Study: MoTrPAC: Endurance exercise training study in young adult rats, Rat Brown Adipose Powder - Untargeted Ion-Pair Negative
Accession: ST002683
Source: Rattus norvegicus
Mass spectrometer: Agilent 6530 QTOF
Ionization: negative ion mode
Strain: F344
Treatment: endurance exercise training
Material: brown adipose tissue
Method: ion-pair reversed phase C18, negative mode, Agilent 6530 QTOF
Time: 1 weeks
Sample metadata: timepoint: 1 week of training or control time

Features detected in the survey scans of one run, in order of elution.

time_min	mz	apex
0.17	538.997	3.8e3
0.21	362.290	2.6e3
0.22	452.914	2.8e3
0.22	614.920	2.2e3
0.34	119.036	3.0e3
0.36	368.923	2.6e3
0.47	576.935	3.2e3
0.47	616.929	3.0e3
0.47	522.970	3.0e3
0.51	452.915	3.1e3
0.51	640.954	2.7e3
0.52	492.947	3.2e3
0.52	552.887	3.1e3
0.54	545.012	2.6e3
0.54	370.917	2.5e3
0.55	638.970	2.9e3
0.62	658.938	2.3e3
0.62	512.929	2.3e3
0.74	210.923	2.6e3
0.75	492.947	2.7e3
0.75	512.931	2.2e3
0.77	658.928	2.2e3
0.82	562.983	2.6e3
0.84	368.919	3.3e3
0.84	1037.930	2.5e3
0.87	610.904	2.4e3
0.97	116.929	1.1e4
1.02	791.055	9.2e3
1.02	980.990	7.2e3
1.04	840.982	1.1e4
1.04	1026.992	1.1e4
1.04	1116.955	9.5e3
1.04	938.964	9.0e3
1.04	863.981	7.9e3
1.04	813.052	7.5e3
1.04	1025.996	7.0e3
1.04	1118.954	6.6e3
1.04	830.033	5.4e3
1.04	1107.998	4.9e3
1.04	586.011	4.4e3
